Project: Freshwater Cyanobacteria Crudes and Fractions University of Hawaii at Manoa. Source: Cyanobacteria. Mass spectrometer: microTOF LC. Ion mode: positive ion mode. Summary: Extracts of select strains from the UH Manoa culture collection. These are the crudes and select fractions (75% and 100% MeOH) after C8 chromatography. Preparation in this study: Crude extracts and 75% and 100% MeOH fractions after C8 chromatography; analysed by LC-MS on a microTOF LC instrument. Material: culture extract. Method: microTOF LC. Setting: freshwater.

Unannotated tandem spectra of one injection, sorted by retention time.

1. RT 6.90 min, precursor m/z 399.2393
1) [229.0969,2]
2) [235.0967,3]
3) [235.2150,2]
4) [255.1269,3]
5) [264.1316,4]
6) [275.0494,2]
7) [289.1523,3]
8) [291.1632,52]
9) [292.1671,13]
10) [293.0549,7]
11) [293.1706,4]
12) [307.1609,3]
13) [309.1738,100]
14) [310.1764,19]
15) [311.1831,3]
16) [313.1651,2]
17) [327.1845,38]
18) [328.1862,6]
19) [329.1914,3]
20) [381.2303,8]
21) [381.7254,5]
22) [383.2151,3]

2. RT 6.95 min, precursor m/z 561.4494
1) [147.1148,7]
2) [221.2226,7]
3) [271.1043,8]
4) [287.2493,7]
5) [300.2937,7]
6) [313.8649,8]
7) [351.1866,7]
8) [361.3078,8]
9) [376.3002,7]
10) [381.2253,9]
11) [449.3582,12]
12) [464.3739,7]
13) [469.3961,16]
14) [477.3594,9]
15) [478.3658,7]
16) [487.4067,13]
17) [488.4157,7]
18) [541.7904,7]
19) [543.4382,22]
20) [544.4453,9]
21) [551.8371,8]
22) [561.4487,100]

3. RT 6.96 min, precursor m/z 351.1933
1) [171.0302,7]
2) [189.0443,5]
3) [190.0503,4]
4) [201.0383,3]
5) [209.0506,26]
6) [210.0511,4]
7) [227.0578,64]
8) [228.0652,6]
9) [229.0523,4]
10) [231.0536,4]
11) [232.0826,7]
12) [245.0709,100]
13) [246.0754,11]
14) [263.0820,52]
15) [264.0849,5]
16) [265.0830,4]
17) [266.1495,4]
18) [276.7380,3]
19) [288.1142,3]
20) [293.0428,4]
21) [313.2732,15]
22) [319.1051,3]

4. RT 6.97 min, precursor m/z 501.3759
1) [150.1376,5]
2) [214.9253,5]
3) [227.1289,46]
4) [233.0672,5]
5) [245.1356,35]
6) [251.0746,5]
7) [257.2515,10]
8) [264.1386,5]
9) [268.1005,7]
10) [295.1901,5]
11) [313.2754,100]
12) [314.2800,18]
13) [315.2701,9]
14) [377.0987,7]
15) [384.8557,5]
16) [393.0145,5]
17) [428.6670,5]
18) [452.1694,5]
19) [483.3604,33]
20) [484.3732,28]
21) [485.3884,5]
22) [497.9358,5]

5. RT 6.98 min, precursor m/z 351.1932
1) [153.0237,4]
2) [171.0361,7]
3) [183.0368,3]
4) [189.0438,9]
5) [201.0496,4]
6) [209.0502,27]
7) [215.0612,3]
8) [227.0592,57]
9) [228.0620,7]
10) [232.0744,3]
11) [233.0461,3]
12) [239.2383,3]
13) [245.0710,100]
14) [246.0763,5]
15) [263.0821,42]
16) [264.0872,9]
17) [279.1744,6]
18) [293.0595,6]
19) [311.0617,4]
20) [313.2711,18]
21) [314.2751,9]
22) [341.2710,4]

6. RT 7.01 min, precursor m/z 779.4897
1) [235.2032,3]
2) [291.1966,2]
3) [292.1901,2]
4) [307.1571,2]
5) [325.1727,2]
6) [327.1864,1]
7) [344.1976,2]
8) [389.7304,2]
9) [390.2266,2]
10) [396.2182,2]
11) [398.7332,2]
12) [419.4521,2]
13) [509.2716,7]
14) [510.2641,2]
15) [511.2834,12]
16) [512.2883,5]
17) [536.0782,1]
18) [577.0972,2]
19) [647.1564,1]
20) [763.5334,2]
21) [777.4868,4]
22) [779.4913,100]

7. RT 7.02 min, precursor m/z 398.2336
1) [211.0554,12]
2) [235.1216,9]
3) [239.1003,10]
4) [253.1799,8]
5) [257.1136,9]
6) [263.1265,24]
7) [273.1443,10]
8) [275.0402,8]
9) [291.1656,37]
10) [307.1562,34]
11) [308.1564,25]
12) [309.1772,83]
13) [310.1744,23]
14) [313.1949,14]
15) [325.1720,100]
16) [326.1682,30]
17) [327.1833,22]
18) [329.1843,12]
19) [343.1777,82]
20) [344.1779,22]
21) [345.1883,10]
22) [389.2073,13]

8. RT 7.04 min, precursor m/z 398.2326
1) [195.0649,4]
2) [253.1134,3]
3) [261.1337,3]
4) [263.1196,4]
5) [272.1274,6]
6) [289.1535,3]
7) [291.1609,13]
8) [307.1555,38]
9) [308.1648,14]
10) [309.1808,17]
11) [310.1808,6]
12) [313.1651,3]
13) [325.1681,90]
14) [326.1702,24]
15) [327.1804,10]
16) [331.2072,3]
17) [343.1788,100]
18) [344.1847,11]
19) [345.1738,6]
20) [347.1738,4]
21) [357.7513,3]
22) [389.7231,5]

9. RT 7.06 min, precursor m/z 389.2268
1) [149.0228,22]
2) [226.1227,24]
3) [235.2171,31]
4) [248.9379,31]
5) [253.1495,27]
6) [260.0654,22]
7) [265.2067,20]
8) [265.8819,26]
9) [275.1794,40]
10) [292.1751,44]
11) [294.0303,22]
12) [300.2164,24]
13) [309.1915,98]
14) [310.1970,29]
15) [311.1948,38]
16) [322.8957,22]
17) [327.2050,100]
18) [328.2028,20]
19) [329.2010,29]
20) [331.1800,30]
21) [351.2029,22]
22) [361.8867,27]

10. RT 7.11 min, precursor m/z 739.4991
1) [217.1961,4]
2) [223.2076,9]
3) [224.2138,2]
4) [233.1942,4]
5) [235.2066,3]
6) [251.2018,22]
7) [252.2072,6]
8) [309.2425,72]
9) [310.2468,15]
10) [325.2373,66]
11) [326.2409,14]
12) [559.4337,100]
13) [560.4350,43]
14) [561.4431,10]
15) [562.4439,4]

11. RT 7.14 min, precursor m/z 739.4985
1) [215.1790,3]
2) [217.1957,4]
3) [223.2064,11]
4) [233.1886,4]
5) [234.1950,4]
6) [235.2015,5]
7) [236.2100,4]
8) [251.2023,22]
9) [252.2087,5]
10) [269.2203,4]
11) [309.2428,79]
12) [310.2475,17]
13) [311.2466,3]
14) [325.2358,59]
15) [326.2441,12]
16) [327.2483,5]
17) [543.4362,4]
18) [559.4323,100]
19) [560.4348,47]
20) [561.4484,54]
21) [562.4521,16]
22) [563.4479,4]

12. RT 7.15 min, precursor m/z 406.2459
1) [231.0183,6]
2) [234.0963,7]
3) [253.1060,7]
4) [259.1277,6]
5) [271.1408,9]
6) [273.1367,6]
7) [276.1763,8]
8) [286.2023,11]
9) [291.1639,50]
10) [292.1653,10]
11) [304.1279,6]
12) [305.1360,7]
13) [307.0761,13]
14) [309.1712,100]
15) [310.1790,23]
16) [311.1911,8]
17) [313.1795,6]
18) [313.6843,6]
19) [327.1835,52]
20) [328.1900,12]
21) [331.7295,6]
22) [368.2076,9]

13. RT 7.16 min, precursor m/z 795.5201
1) [199.0535,1]
2) [255.0801,1]
3) [257.1017,3]
4) [278.2565,1]
5) [291.1627,3]
6) [309.1690,1]
7) [310.2381,2]
8) [374.2957,3]
9) [388.7356,2]
10) [389.2576,1]
11) [397.2339,2]
12) [406.7371,1]
13) [445.2828,1]
14) [509.2509,1]
15) [525.3008,27]
16) [526.3072,6]
17) [775.4693,2]
18) [779.4995,2]
19) [791.9077,1]
20) [792.5029,1]
21) [793.4785,3]
22) [795.5211,100]

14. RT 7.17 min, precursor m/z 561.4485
1) [228.9496,7]
2) [271.9972,7]
3) [287.2385,7]
4) [309.2406,7]
5) [312.8945,11]
6) [319.0813,9]
7) [340.8354,8]
8) [343.3112,7]
9) [369.8608,7]
10) [371.3184,10]
11) [373.3383,9]
12) [409.3178,8]
13) [436.3293,7]
14) [441.3770,8]
15) [463.3752,13]
16) [464.3617,10]
17) [469.3954,11]
18) [473.8953,8]
19) [488.4181,8]
20) [543.4412,25]
21) [544.4347,7]
22) [561.4466,100]

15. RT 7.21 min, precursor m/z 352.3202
1) [216.0951,11]
2) [219.1984,13]
3) [235.2032,12]
4) [236.0937,14]
5) [248.0938,11]
6) [259.0661,12]
7) [261.8540,13]
8) [275.2237,14]
9) [275.8692,15]
10) [289.2999,16]
11) [290.8908,14]
12) [299.2729,11]
13) [303.1726,11]
14) [304.3725,12]
15) [307.3014,25]
16) [317.2836,42]
17) [317.7163,15]
18) [320.8943,14]
19) [335.2911,100]
20) [336.2975,29]
21) [337.3119,14]
22) [350.0765,12]

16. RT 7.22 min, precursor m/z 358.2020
1) [167.0287,17]
2) [171.0398,38]
3) [203.0625,16]
4) [209.0499,70]
5) [223.0658,15]
6) [227.0587,37]
7) [241.0761,42]
8) [242.0565,14]
9) [245.0657,100]
10) [245.8598,17]
11) [246.0822,16]
12) [259.0924,64]
13) [260.9162,16]
14) [263.0818,17]
15) [264.0868,17]
16) [268.3074,50]
17) [271.9236,14]
18) [273.1970,26]
19) [274.9594,22]
20) [278.9374,20]
21) [307.6844,19]
22) [313.2678,42]

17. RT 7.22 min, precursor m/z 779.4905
1) [243.0865,3]
2) [291.1893,4]
3) [397.2259,3]
4) [399.2184,2]
5) [509.2699,24]
6) [510.2706,6]
7) [511.2846,8]
8) [777.4740,100]
9) [779.4860,58]

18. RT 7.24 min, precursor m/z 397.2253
1) [200.1011,3]
2) [223.2058,3]
3) [223.9234,3]
4) [259.1308,3]
5) [263.1243,5]
6) [268.1490,3]
7) [273.1248,3]
8) [293.1724,3]
9) [307.1574,38]
10) [308.1713,7]
11) [311.2068,4]
12) [315.1377,3]
13) [316.1994,3]
14) [325.1695,78]
15) [326.1712,20]
16) [329.1667,7]
17) [343.1779,100]
18) [344.1798,25]
19) [347.1606,7]
20) [353.2203,3]
21) [353.3641,4]
22) [363.1854,4]

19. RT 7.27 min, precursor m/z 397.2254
1) [201.0821,2]
2) [223.2052,7]
3) [235.1348,3]
4) [243.1189,3]
5) [251.2005,9]
6) [289.1508,3]
7) [307.1584,44]
8) [307.6958,2]
9) [308.1611,7]
10) [316.2044,3]
11) [316.7059,4]
12) [317.2002,3]
13) [323.1532,4]
14) [325.1675,74]
15) [326.1740,14]
16) [327.1782,5]
17) [343.1776,100]
18) [344.1810,20]
19) [347.1725,3]
20) [366.1829,2]
21) [389.2325,2]
22) [397.2251,3]

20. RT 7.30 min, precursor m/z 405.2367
1) [181.0955,11]
2) [189.0470,11]
3) [193.0647,11]
4) [218.1144,15]
5) [224.1047,10]
6) [237.1527,11]
7) [256.0992,10]
8) [270.1347,15]
9) [291.1560,13]
10) [307.1562,96]
11) [308.1654,14]
12) [310.1717,23]
13) [325.1664,100]
14) [326.1821,11]
15) [333.1474,12]
16) [333.2638,11]
17) [341.1375,20]
18) [343.1760,95]
19) [344.1787,50]
20) [344.3041,13]
21) [350.2378,12]
22) [353.2323,11]

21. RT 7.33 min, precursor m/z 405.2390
1) [223.2067,6]
2) [223.9234,6]
3) [242.1061,8]
4) [249.1189,5]
5) [270.1264,17]
6) [273.1443,5]
7) [291.1667,7]
8) [307.1566,40]
9) [308.1631,10]
10) [309.2332,8]
11) [321.1922,5]
12) [323.8242,6]
13) [325.1694,100]
14) [326.1714,15]
15) [327.1756,20]
16) [329.1512,5]
17) [343.1766,88]
18) [344.1808,19]
19) [345.1837,10]
20) [396.2309,10]
21) [397.2413,9]
22) [397.7296,6]

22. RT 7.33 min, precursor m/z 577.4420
1) [223.1991,35]
2) [233.1839,16]
3) [251.1958,22]
4) [269.2080,26]
5) [309.1061,17]
6) [309.2358,84]
7) [310.2462,34]
8) [311.2391,20]
9) [323.8127,25]
10) [325.2341,77]
11) [341.6597,21]
12) [342.8862,20]
13) [346.1754,19]
14) [368.1587,18]
15) [396.2309,23]
16) [442.2614,20]
17) [521.6536,18]
18) [559.4352,100]
19) [560.4423,37]
20) [562.0063,29]
21) [574.6802,27]
22) [575.3528,17]

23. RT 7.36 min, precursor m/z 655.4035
1) [266.8078,4]
2) [290.1194,4]
3) [293.0583,4]
4) [320.0499,4]
5) [364.0727,4]
6) [365.2048,4]
7) [373.2274,6]
8) [397.2466,5]
9) [405.2270,5]
10) [497.3020,18]
11) [498.3104,6]
12) [500.7135,7]
13) [502.7982,4]
14) [522.2361,6]
15) [524.8323,5]
16) [533.2482,6]
17) [537.4073,4]
18) [571.2623,9]
19) [586.2756,6]
20) [614.9088,6]
21) [653.3821,5]
22) [655.4014,100]

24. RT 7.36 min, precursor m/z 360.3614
1) [224.9739,16]
2) [225.0791,14]
3) [227.0727,10]
4) [227.8995,22]
5) [233.1937,17]
6) [237.1232,15]
7) [238.9032,18]
8) [244.9012,16]
9) [262.9175,15]
10) [264.0661,8]
11) [268.2946,20]
12) [284.9312,10]
13) [300.0949,8]
14) [311.8692,12]
15) [321.0428,14]
16) [322.8876,18]
17) [323.1363,10]
18) [334.8599,24]
19) [337.1970,9]
20) [357.2304,19]
21) [358.3402,15]
22) [360.3632,100]

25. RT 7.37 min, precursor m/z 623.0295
1) [247.9305,15]
2) [269.9375,13]
3) [287.9501,10]
4) [291.9406,15]
5) [311.9514,13]
6) [325.0987,9]
7) [331.9566,16]
8) [333.9464,13]
9) [351.9598,10]
10) [373.9644,13]
11) [393.9727,20]
12) [413.9724,28]
13) [415.9627,20]
14) [416.9622,12]
15) [455.9933,23]
16) [475.9902,38]
17) [477.9819,20]
18) [478.9856,15]
19) [494.0037,10]
20) [540.0021,94]
21) [558.0073,41]
22) [623.0355,100]

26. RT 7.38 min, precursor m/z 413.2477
1) [217.0801,24]
2) [230.0892,21]
3) [256.8751,23]
4) [279.1930,28]
5) [288.8938,22]
6) [290.7277,26]
7) [300.2164,22]
8) [305.1761,24]
9) [308.1629,20]
10) [310.8120,24]
11) [321.1684,22]
12) [334.7316,24]
13) [337.2001,39]
14) [364.1822,21]
15) [369.2130,22]
16) [370.8945,42]
17) [376.3181,100]
18) [377.3178,50]
19) [386.9344,25]
20) [395.2291,25]
21) [396.7386,24]
22) [413.2478,21]

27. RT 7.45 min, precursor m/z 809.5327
1) [197.0440,6]
2) [276.9183,7]
3) [277.1411,5]
4) [313.2737,21]
5) [314.2774,6]
6) [325.2328,9]
7) [328.2440,5]
8) [351.2224,6]
9) [387.1476,5]
10) [398.2255,5]
11) [452.2643,5]
12) [490.1230,5]
13) [511.2809,10]
14) [512.2907,6]
15) [525.2851,6]
16) [539.3104,10]
17) [563.4578,18]
18) [564.4722,7]
19) [625.0191,6]
20) [628.2105,5]
21) [661.3251,6]
22) [809.5402,100]

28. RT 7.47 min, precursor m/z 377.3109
1) [196.9098,11]
2) [227.0631,13]
3) [256.1299,17]
4) [267.2349,16]
5) [272.9547,14]
6) [282.3332,13]
7) [283.1264,19]
8) [283.9421,12]
9) [295.2010,11]
10) [300.8905,19]
11) [327.1824,18]
12) [327.9092,21]
13) [330.9405,8]
14) [331.1260,16]
15) [336.7523,8]
16) [342.2137,16]
17) [349.6831,17]
18) [355.8850,13]
19) [358.9701,15]
20) [361.0868,10]
21) [375.3032,18]
22) [377.3106,100]

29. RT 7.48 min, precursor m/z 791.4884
1) [223.2086,3]
2) [248.2444,2]
3) [257.1029,2]
4) [260.0623,2]
5) [291.1833,8]
6) [296.2644,3]
7) [325.1562,2]
8) [327.2631,2]
9) [398.7473,2]
10) [419.0344,2]
11) [510.5752,2]
12) [523.2890,27]
13) [524.2917,13]
14) [525.2941,3]
15) [573.6111,2]
16) [593.6921,2]
17) [641.7192,2]
18) [664.4707,3]
19) [734.4183,2]
20) [760.1377,3]
21) [788.5505,2]
22) [791.4912,100]

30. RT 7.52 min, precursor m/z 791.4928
1) [257.0999,3]
2) [265.1341,1]
3) [291.1996,2]
4) [301.2112,1]
5) [309.2336,1]
6) [325.2334,1]
7) [337.2672,1]
8) [397.2212,1]
9) [405.2527,1]
10) [486.5510,1]
11) [509.2797,1]
12) [523.2856,24]
13) [524.2863,7]
14) [525.2891,3]
15) [546.8171,1]
16) [575.4188,1]
17) [589.4802,1]
18) [609.8294,1]
19) [615.4147,1]
20) [639.1542,1]
21) [766.4426,1]
22) [791.4911,100]
